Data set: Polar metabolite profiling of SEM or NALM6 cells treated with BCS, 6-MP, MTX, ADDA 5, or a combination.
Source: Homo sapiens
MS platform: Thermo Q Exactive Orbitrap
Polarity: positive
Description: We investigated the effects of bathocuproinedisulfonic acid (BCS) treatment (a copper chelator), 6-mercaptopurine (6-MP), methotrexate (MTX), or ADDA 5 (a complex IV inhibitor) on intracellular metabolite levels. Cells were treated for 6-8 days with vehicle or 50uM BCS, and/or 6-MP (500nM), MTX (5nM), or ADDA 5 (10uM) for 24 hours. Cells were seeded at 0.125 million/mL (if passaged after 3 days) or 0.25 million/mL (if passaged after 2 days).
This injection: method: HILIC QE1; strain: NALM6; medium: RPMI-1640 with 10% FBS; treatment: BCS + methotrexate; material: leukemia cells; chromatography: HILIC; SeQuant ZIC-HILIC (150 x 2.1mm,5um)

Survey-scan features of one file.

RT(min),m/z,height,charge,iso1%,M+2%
1.45,163.097,1.4e6,-,-,-
1.47,99.079,3.3e6,-,-,-
1.47,85.039,1.6e6,-,-,-
1.50,74.096,1.1e7,-,-,-
1.50,118.086,2.6e6,-,-,-
1.61,124.093,1.2e6,-,-,-
1.64,124.087,3.4e8,1,7,-
1.64,125.084,3.8e6,-,-,-
1.64,123.079,2.0e6,-,-,-
1.64,140.082,1.8e6,-,-,-
1.69,158.154,1.9e6,1,11,-
1.72,99.079,3.6e6,1,4,-
1.72,125.084,3.3e6,-,-,-
1.72,100.063,3.0e6,1,5,-
1.72,85.039,1.9e6,-,-,-
1.72,153.077,1.4e6,-,-,-
1.72,99.074,9.1e5,1,12,-
1.74,81.045,1.9e6,1,6,-
1.74,82.052,1.0e6,-,-,-
1.85,904.589,6.0e6,1,49,20
1.85,790.559,3.1e6,1,48,-
1.85,627.534,2.1e6,1,40,-
1.85,838.557,1.7e6,1,51,-
1.85,836.542,1.5e6,1,45,-
1.85,902.574,1.5e6,1,48,-
1.85,812.544,1.4e6,1,49,-
1.85,887.562,1.2e6,1,53,25
1.85,814.558,1.2e6,1,62,-
1.85,101.071,9.5e5,-,-,-
1.85,75.055,9.0e5,-,-,-
1.85,840.573,8.9e5,1,43,-
1.93,654.331,1.1e6,1,33,-
1.96,124.080,9.5e5,-,-,-
2.01,760.584,6.1e7,1,47,13
2.01,786.599,2.7e7,1,49,-
2.01,732.553,2.1e7,1,45,-
2.01,782.568,2.0e7,1,50,-
2.01,810.599,1.9e7,1,50,26
2.01,808.583,1.8e7,1,53,-
2.01,758.568,1.5e7,1,48,-
2.01,703.574,1.4e7,1,42,10
2.01,788.614,1.2e7,1,45,11
2.01,734.568,1.1e7,1,42,9
2.01,784.583,1.0e7,1,46,-
2.01,311.185,7.6e6,1,18,-
2.01,768.552,7.5e6,1,47,22
2.01,768.588,7.1e6,1,46,21
2.01,766.573,6.3e6,1,52,-
2.01,442.036,5.8e6,1,19,9
2.01,794.604,5.4e6,1,52,-
2.01,718.573,5.0e6,1,45,-
2.01,746.604,4.6e6,1,51,14
2.01,806.568,4.5e6,1,56,-
2.01,474.009,4.1e6,1,17,14
2.01,746.567,3.9e6,1,51,16
2.01,832.583,3.8e6,1,56,-
2.01,834.599,3.3e6,1,46,-
2.01,792.588,3.2e6,1,50,-
2.01,724.526,3.2e6,1,50,15
2.01,744.589,3.0e6,1,50,-
2.01,706.537,2.8e6,1,51,11
2.01,780.552,2.6e6,1,49,-
2.01,830.568,2.5e6,1,39,-
2.01,796.618,2.5e6,1,51,14
2.01,766.536,2.2e6,1,49,-
2.01,84.509,2.2e6,-,-,-
2.01,836.614,2.1e6,1,44,-
2.01,716.557,2.1e6,1,46,-
2.01,752.557,2.1e6,1,50,23
2.01,730.538,2.0e6,1,38,-
2.01,772.583,1.9e6,1,43,-
2.01,446.992,1.9e6,1,21,-
2.01,744.552,1.8e6,1,48,-
2.01,720.586,1.8e6,1,37,-
2.01,756.552,1.8e6,1,36,-
2.01,774.599,1.7e6,1,48,-
2.01,750.541,1.7e6,1,45,-
2.01,84.507,1.5e6,-,-,-
2.01,856.583,1.5e6,1,52,-
2.01,441.126,1.4e6,1,31,-
2.01,399.250,1.4e6,1,15,-
2.01,356.242,1.3e6,-,-,-
2.01,384.771,1.3e6,2,52,-
2.01,470.068,1.2e6,-,-,-
2.01,854.568,1.2e6,1,47,-
2.01,858.598,1.1e6,1,52,-
2.01,796.582,1.0e6,1,51,-
2.01,748.524,1.0e6,1,45,-
2.01,772.619,1.0e6,1,43,-
2.01,718.537,1.0e6,1,40,-
2.01,794.566,9.9e5,1,45,-
2.01,740.521,9.8e5,1,43,-
2.01,84.620,9.4e5,-,-,-
2.01,870.994,9.3e5,1,50,-
2.01,475.087,9.0e5,1,25,32
2.04,393.285,2.2e7,1,22,3
2.04,376.259,1.4e7,1,25,3
2.04,449.348,1.3e7,1,30,3
2.04,434.312,6.4e6,1,23,-
2.04,421.316,5.6e6,1,22,-
2.04,701.558,2.8e6,1,39,-
2.04,352.160,2.6e6,1,16,-
2.04,239.127,1.6e6,-,-,-
2.04,184.073,1.5e6,-,-,-
2.04,530.287,9.3e5,1,26,-
2.07,125.084,3.7e6,-,-,-
2.09,380.163,3.0e6,1,16,-
2.09,264.078,2.6e6,1,19,30
2.09,171.138,1.6e6,-,-,-
2.09,502.292,1.4e6,1,30,-
2.09,315.122,1.2e6,-,-,-
2.12,370.046,1.3e6,-,-,-
2.12,72.068,9.6e5,-,-,-
2.14,124.087,3.2e8,-,-,-
2.14,226.180,2.1e7,1,15,-
2.14,244.190,9.0e6,1,14,-
2.14,160.042,6.1e6,1,7,-
2.14,335.105,6.1e6,1,17,4
2.14,149.059,5.7e6,1,8,-
2.14,176.070,3.7e6,1,10,-
2.14,100.063,3.3e6,-,-,-
2.14,99.079,3.2e6,-,-,-
2.14,459.067,3.1e6,1,22,-
2.14,85.039,2.0e6,-,-,-
2.14,289.248,1.6e6,-,-,-
2.14,198.185,1.5e6,-,-,-
2.14,243.182,1.4e6,2,38,-
2.14,180.174,1.3e6,-,-,-
2.14,357.087,1.1e6,-,-,-
2.14,360.180,9.4e5,-,-,-
2.14,266.172,9.0e5,-,-,-
2.17,348.064,1.3e7,1,17,4
2.17,74.096,4.5e6,-,-,-
2.17,524.370,3.3e6,1,30,-
2.17,496.339,3.1e6,1,25,-
2.17,228.195,2.9e6,1,11,-
2.17,522.355,2.1e6,1,26,-
2.17,296.131,2.0e6,1,18,-
2.17,544.339,1.7e6,1,33,-
2.17,403.124,1.7e6,1,27,-
2.17,309.226,1.6e6,-,-,-
2.17,380.036,1.6e6,-,-,-
2.17,163.075,1.2e6,-,-,-
2.20,212.164,2.6e6,1,12,-
2.20,230.174,1.1e6,-,-,-
2.23,125.090,3.0e7,1,3,-
2.23,125.084,5.0e6,-,-,-
2.23,251.185,3.2e6,1,20,-
2.23,124.091,2.5e6,-,-,-
2.23,124.093,1.6e6,-,-,-
2.23,140.081,1.5e6,-,-,-
2.23,124.079,9.9e5,-,-,-
2.23,124.049,9.3e5,-,-,-
2.23,163.097,9.1e5,-,-,-
2.25,432.085,4.6e6,1,22,-
2.25,123.079,4.4e6,-,-,-
2.25,460.081,2.9e6,1,18,-
2.25,124.082,2.8e6,-,-,-
2.25,81.045,1.8e6,-,-,-
2.25,82.052,1.4e6,-,-,-
2.25,198.148,1.1e6,-,-,-
2.25,447.096,1.0e6,1,24,-
2.25,336.081,9.5e5,-,-,-
2.25,237.169,9.5e5,-,-,-
2.28,336.064,3.1e6,1,14,-
2.28,398.047,2.0e6,1,17,-
2.28,344.227,1.9e6,-,-,-
2.28,338.097,1.0e6,-,-,-
2.28,388.253,9.9e5,-,-,-
2.31,521.083,4.5e6,-,-,-
2.31,289.066,2.8e6,1,10,-
2.31,273.071,1.7e6,-,-,-
2.31,257.076,1.1e6,-,-,-
2.39,125.084,1.6e6,-,-,-
2.41,149.071,8.2e6,-,-,-
2.41,239.148,2.5e6,1,12,-
2.41,279.097,2.0e6,-,-,-
2.41,323.087,1.8e6,1,17,-
2.41,241.081,1.7e6,-,-,-
2.41,239.061,1.6e6,-,-,-
2.41,522.086,1.5e6,-,-,-
2.41,249.134,1.1e6,1,10,-
2.41,404.075,1.0e6,-,-,-
2.41,248.102,1.0e6,-,-,-
2.44,239.066,1.2e8,1,10,1
2.44,325.102,6.3e6,1,17,-
2.44,238.082,4.0e6,-,-,-
2.44,133.076,1.7e6,-,-,-
2.44,212.095,1.5e6,-,-,-
2.44,283.029,1.2e6,-,-,-
2.44,311.048,1.1e6,-,-,-
2.44,347.082,9.8e5,-,-,-
2.47,195.076,1.0e7,1,9,-
2.47,177.065,1.8e6,1,9,-
2.47,151.086,1.2e6,-,-,-
2.47,239.053,1.1e6,-,-,-
2.52,124.063,2.8e6,-,-,-
2.52,388.057,2.5e6,1,15,-
2.55,366.075,2.1e7,1,15,4
2.55,125.090,1.3e7,-,-,-
2.55,192.159,5.7e6,1,11,-
2.55,250.118,3.4e6,1,14,-
2.55,74.096,2.6e6,-,-,-
2.57,195.122,5.4e6,1,9,-
2.57,294.054,2.6e6,-,-,-
2.60,355.113,8.7e6,1,16,3
2.60,137.071,7.5e6,1,9,-
2.60,340.113,1.7e6,1,17,-
2.60,102.127,1.4e6,-,-,-
2.60,139.086,1.1e6,-,-,-
2.65,377.095,3.5e6,1,16,-
2.65,341.141,3.4e6,1,17,-
2.65,118.086,2.4e6,-,-,-
2.65,114.091,2.3e6,-,-,-
2.65,417.020,1.9e6,1,19,-
2.65,212.055,1.8e6,1,10,-
2.65,547.058,1.5e6,1,25,-
2.65,227.066,1.4e6,-,-,-
2.65,460.203,1.0e6,-,-,-
2.68,167.081,2.4e8,1,9,-
2.68,149.071,2.2e7,1,9,-
2.68,121.076,9.1e6,1,7,-
2.68,169.097,5.4e6,1,9,-
2.68,251.102,3.7e6,1,15,-
2.68,136.063,2.3e6,1,13,-
2.68,168.078,1.8e6,-,-,-
2.68,190.097,1.6e6,-,-,-
2.68,217.081,1.3e6,-,-,-
2.68,120.068,1.2e6,-,-,-
2.68,396.085,9.7e5,-,-,-
2.68,201.086,9.7e5,-,-,-
2.73,151.096,2.6e6,-,-,-
2.76,125.090,2.1e7,-,-,-
2.76,124.082,2.6e6,-,-,-
2.76,266.113,1.4e6,1,14,-
2.79,125.071,1.8e6,-,-,-
2.81,155.081,7.0e6,-,-,-
2.81,197.092,4.6e6,1,11,-
2.81,183.076,3.6e6,1,9,-
2.81,298.096,2.2e6,1,10,6
2.81,268.129,9.2e5,-,-,-
2.84,125.090,2.5e7,1,3,-
2.84,98.071,2.2e7,1,4,-
2.84,99.079,4.2e6,1,4,-
2.84,125.084,3.8e6,1,6,-
2.84,124.083,3.8e6,-,-,-
2.84,124.082,3.2e6,-,-,-
2.84,100.063,3.0e6,-,-,-
2.84,123.079,2.6e6,-,-,-
2.84,124.091,2.1e6,-,-,-
2.84,82.052,9.9e5,-,-,-
2.84,72.068,9.0e5,-,-,-
2.87,140.081,1.4e6,-,-,-
2.87,163.097,8.9e5,-,-,-
2.89,95.060,9.1e5,-,-,-
2.92,111.055,2.2e6,-,-,-
2.92,124.063,1.9e6,-,-,-
2.92,256.092,1.4e6,1,12,-
2.92,243.097,1.1e6,-,-,-
2.95,155.081,2.2e7,1,7,-
2.95,279.058,3.5e6,1,11,-
2.95,445.108,1.0e6,-,-,-
2.95,211.071,9.1e5,-,-,-
2.97,79.021,2.7e7,-,-,-
2.97,186.076,3.7e6,1,9,-
2.97,466.907,2.9e6,1,16,15
2.97,325.102,1.7e6,-,-,-
2.97,297.107,1.1e6,1,23,-
3.05,79.021,3.8e7,1,2,5
3.08,123.055,3.0e6,1,6,-
3.11,79.021,3.8e7,1,2,5
3.11,450.933,5.1e6,1,16,13
3.11,313.102,4.8e6,-,-,-
3.11,335.105,2.9e6,-,-,-
3.11,220.117,1.9e6,1,9,-
3.11,382.070,1.5e6,1,16,-
3.11,141.065,1.3e6,-,-,-
3.11,470.032,1.3e6,-,-,-
3.11,373.123,1.2e6,1,20,-
3.11,102.055,1.1e6,-,-,-
3.11,177.065,1.1e6,-,-,-
3.11,353.116,1.1e6,-,-,-
3.11,873.921,9.2e5,1,40,28
3.13,83.060,3.3e6,-,-,-
3.13,168.065,1.4e6,-,-,-
3.13,165.065,1.4e6,-,-,-
3.13,269.112,9.9e5,-,-,-
3.16,257.076,1.0e8,1,11,1
3.16,445.977,6.1e7,1,16,11
3.16,213.086,7.1e6,1,10,-
3.16,195.076,4.7e6,1,11,-
3.16,477.949,3.3e6,1,17,19
3.19,438.059,4.4e6,1,24,-
3.19,121.076,2.5e6,1,9,-
3.19,139.086,1.1e6,-,-,-
3.19,185.099,9.7e5,-,-,-
3.27,185.092,2.9e8,1,9,-
3.27,167.081,3.5e7,-,-,-
3.27,149.071,2.0e7,1,9,-
3.27,186.089,1.8e6,-,-,-
3.29,120.068,2.1e6,1,9,-
3.35,190.097,1.9e6,-,-,-
3.35,196.060,1.3e6,1,14,-
3.37,166.097,2.9e7,1,8,-
3.37,359.108,6.4e6,1,17,2
3.37,170.081,4.0e6,1,11,4
3.37,814.932,2.3e6,1,38,-
3.37,202.071,1.5e6,1,9,-
3.37,410.940,1.2e6,1,23,16
3.37,448.976,1.1e6,-,-,-
3.40,215.102,1.3e7,1,10,-
3.40,171.076,2.6e6,1,7,-
3.40,260.112,1.2e6,1,14,-
3.40,142.050,1.1e6,-,-,-
3.45,100.063,2.3e6,-,-,-
3.48,124.087,4.0e8,1,0,-
3.48,113.071,2.7e7,1,5,-
3.48,125.090,2.6e7,1,2,-
3.48,123.079,4.9e6,-,-,-
3.48,125.084,4.0e6,-,-,-
3.48,95.060,3.3e6,1,5,-
3.48,85.039,2.3e6,-,-,-
3.48,81.045,1.9e6,-,-,-
3.48,82.052,1.6e6,-,-,-
3.48,140.081,1.4e6,-,-,-
3.48,111.066,1.1e6,-,-,-
3.50,124.082,2.1e6,-,-,-
3.56,343.113,1.6e7,1,14,2
3.56,174.076,3.1e6,1,7,-
3.56,127.086,2.6e6,-,-,-
3.64,129.104,2.0e6,-,-,-
3.66,232.081,2.9e7,1,10,1
3.66,180.086,3.5e6,-,-,-
3.66,214.070,2.6e6,1,9,-
3.66,418.961,2.5e6,-,-,-
3.66,157.097,1.2e6,-,-,-
3.66,284.069,1.1e6,-,-,-
3.66,197.092,1.1e6,-,-,-
3.72,98.071,1.8e7,-,-,-
3.72,172.060,3.6e6,1,10,-
3.72,253.104,1.6e6,-,-,-
3.74,104.070,1.7e6,-,-,-
3.77,125.084,2.8e6,-,-,-
3.77,123.079,2.3e6,-,-,-
3.77,304.299,1.9e6,1,26,-
3.80,143.081,1.0e7,-,-,-
3.90,136.061,1.8e7,1,6,-
3.90,176.113,1.3e7,-,-,-
3.90,166.086,1.0e7,1,10,-
3.90,120.081,8.6e6,1,8,-
3.90,129.104,6.7e6,-,-,-
3.90,180.065,5.6e6,1,9,-
3.90,172.106,1.4e6,-,-,-
3.90,130.050,1.1e6,-,-,-
3.90,175.110,1.1e6,-,-,-
3.90,126.101,1.0e6,-,-,-
3.93,204.086,5.1e6,1,9,-
3.93,198.076,1.1e6,-,-,-
3.95,117.085,5.0e6,1,3,-
4.01,289.055,4.6e6,1,12,3
4.01,241.027,3.8e6,1,10,5
4.01,124.082,1.7e6,-,-,-
4.03,230.113,1.4e6,1,12,-
4.06,156.065,1.7e6,1,8,-
4.11,99.079,2.1e6,-,-,-
4.17,157.060,2.5e6,1,7,-
4.17,184.060,1.6e6,1,9,-
4.17,124.082,1.3e6,-,-,-
4.17,378.968,1.2e6,-,-,-
4.17,74.060,1.2e6,-,-,-
4.19,201.087,1.8e7,1,9,1
4.19,278.086,1.5e6,1,15,-
4.22,183.076,4.0e6,1,9,-
4.30,168.065,3.3e6,-,-,-
4.30,123.079,2.4e6,-,-,-
4.30,125.084,2.3e6,-,-,-
4.30,124.091,1.3e6,-,-,-
4.32,148.060,7.7e6,1,5,-
4.32,138.055,2.1e6,-,-,-
4.35,132.102,2.1e7,-,-,-
4.35,185.092,1.3e7,1,10,-
4.35,255.043,3.0e6,1,10,-
4.35,155.081,1.6e6,1,8,-
4.35,168.011,1.1e6,-,-,-
4.38,809.977,7.0e6,1,34,25
4.43,414.005,5.6e7,1,16,8
4.43,186.076,3.5e7,1,8,1
4.43,173.092,1.6e7,1,8,1
4.43,168.065,1.0e7,1,8,-
4.43,138.055,3.0e6,1,8,-
4.43,120.065,2.0e6,-,-,-
4.43,150.055,1.3e6,-,-,-
4.51,123.079,2.2e6,-,-,-
4.51,202.071,1.2e6,1,10,-
4.56,111.055,2.2e6,1,8,-
4.56,129.066,1.0e6,-,-,-
4.62,123.079,3.3e6,-,-,-
4.62,364.989,1.3e6,-,-,-
4.62,124.090,1.2e6,-,-,-
4.62,79.021,1.1e6,-,-,-
